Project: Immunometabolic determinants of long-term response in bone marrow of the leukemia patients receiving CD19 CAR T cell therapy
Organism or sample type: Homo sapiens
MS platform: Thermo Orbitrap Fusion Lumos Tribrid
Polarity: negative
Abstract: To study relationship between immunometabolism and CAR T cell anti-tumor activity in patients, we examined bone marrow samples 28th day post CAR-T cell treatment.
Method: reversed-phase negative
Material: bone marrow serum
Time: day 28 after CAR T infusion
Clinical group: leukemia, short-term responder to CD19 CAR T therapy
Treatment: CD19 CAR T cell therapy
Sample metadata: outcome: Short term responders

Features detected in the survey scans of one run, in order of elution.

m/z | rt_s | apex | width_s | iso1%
587.036 | 662 | 4.7e5 | 3 | -
128.929 | 662 | 4.6e5 | 11 | -
134.865 | 662 | 4.5e5 | 14 | -
136.892 | 662 | 4.2e5 | 4 | -
271.119 | 662 | 4.2e5 | 6 | -
343.140 | 662 | 4.1e5 | 7 | -
142.929 | 662 | 4.1e5 | 4 | -
325.185 | 662 | 4.1e5 | 6 | -
395.033 | 662 | 4.1e5 | 24 | -
541.051 | 662 | 3.9e5 | 5 | -
422.990 | 662 | 3.7e5 | 18 | -
187.061 | 662 | 5.0e5 | 9 | -
551.016 | 662 | 4.8e5 | 5 | -
625.050 | 662 | 4.3e5 | 31 | -
523.040 | 662 | 4.2e5 | 34 | -
342.983 | 662 | 3.9e5 | 27 | -
192.989 | 662 | 3.6e5 | 27 | -
263.012 | 662 | 3.5e5 | 32 | -
621.038 | 662 | 3.5e5 | 7 | -
485.385 | 663 | 1.4e6 | 3 | -
397.333 | 663 | 6.8e5 | 3 | -
520.409 | 663 | 5.2e5 | 13 | -
265.010 | 663 | 3.6e5 | 52 | -
159.066 | 664 | 5.9e5 | 35 | -
573.038 | 664 | 3.7e5 | 9 | -
497.385 | 664 | 6.8e5 | 2 | -
131.035 | 664 | 5.6e5 | 36 | -
315.145 | 664 | 4.5e5 | 6 | -
146.923 | 664 | 3.8e5 | 8 | -
419.317 | 665 | 1.2e6 | 17 | -
157.051 | 665 | 8.2e5 | 5 | -
479.374 | 665 | 5.7e5 | 3 | -
213.077 | 665 | 5.2e5 | 7 | -
229.108 | 665 | 4.7e5 | 9 | -
459.348 | 665 | 8.9e5 | 3 | -
178.297 | 665 | 8.0e5 | 14 | -
409.333 | 665 | 5.9e5 | 8 | -
243.087 | 665 | 4.9e5 | 7 | -
301.129 | 665 | 3.8e5 | 5 | -
201.077 | 665 | 3.7e5 | 5 | -
491.374 | 666 | 1.5e6 | 11 | 35
215.092 | 666 | 1.1e6 | 10 | -
273.134 | 666 | 7.1e5 | 9 | -
257.103 | 666 | 5.0e5 | 9 | -
667.534 | 666 | 4.8e5 | 2 | -
257.139 | 666 | 3.9e5 | 5 | -
533.384 | 666 | 5.1e5 | 25 | -
192.989 | 667 | 4.2e5 | 3 | -
599.015 | 667 | 3.3e5 | 6 | -
481.354 | 667 | 3.3e5 | 6 | -
675.045 | 668 | 3.3e5 | 5 | -
509.385 | 668 | 1.4e6 | 11 | 34
254.987 | 668 | 6.5e5 | 72 | -
292.985 | 668 | 6.5e5 | 111 | -
531.047 | 668 | 3.1e5 | 4 | -
563.034 | 669 | 5.6e5 | 67 | -
515.034 | 669 | 4.4e5 | 8 | -
575.054 | 669 | 3.8e5 | 8 | -
583.002 | 669 | 3.8e5 | 6 | -
407.033 | 669 | 3.3e5 | 8 | -
319.039 | 669 | 3.3e5 | 6 | -
433.333 | 670 | 1.4e6 | 3 | -
381.337 | 670 | 5.0e5 | 2 | -
591.028 | 670 | 5.0e5 | 12 | -
589.448 | 671 | 5.2e5 | 17 | -
470.990 | 671 | 3.1e5 | 5 | -
571.003 | 672 | 3.5e5 | 6 | -
425.364 | 672 | 4.5e5 | 2 | -
229.009 | 673 | 5.7e5 | 65 | -
581.006 | 673 | 4.5e5 | 6 | -
236.996 | 673 | 4.3e5 | 11 | -
615.009 | 673 | 3.8e5 | 9 | -
521.044 | 673 | 3.7e5 | 4 | -
310.995 | 674 | 5.8e5 | 140 | -
294.983 | 674 | 4.5e5 | 20 | -
665.042 | 674 | 4.1e5 | 2 | -
330.982 | 674 | 3.8e5 | 10 | -
297.017 | 674 | 3.4e5 | 4 | -
185.003 | 674 | 3.2e5 | 5 | -
266.987 | 675 | 6.5e5 | 54 | -
230.988 | 675 | 5.7e5 | 69 | -
490.361 | 675 | 4.6e5 | 5 | -
228.994 | 675 | 3.8e5 | 3 | -
306.982 | 675 | 3.5e5 | 16 | -
188.998 | 675 | 5.3e5 | 142 | -
212.998 | 675 | 4.7e5 | 34 | -
173.003 | 675 | 4.3e5 | 13 | -
516.993 | 675 | 4.0e5 | 7 | -
647.016 | 675 | 3.9e5 | 8 | -
693.037 | 675 | 3.9e5 | 6 | -
503.034 | 675 | 3.6e5 | 8 | -
561.413 | 676 | 9.6e5 | 2 | -
288.991 | 676 | 6.2e5 | 33 | -
515.374 | 676 | 5.5e5 | 3 | -
211.000 | 676 | 5.1e5 | 13 | -
285.016 | 676 | 5.0e5 | 28 | -
258.981 | 676 | 4.7e5 | 16 | -
547.002 | 676 | 4.6e5 | 32 | -
317.023 | 676 | 3.9e5 | 10 | -
273.017 | 676 | 1.0e6 | 94 | -
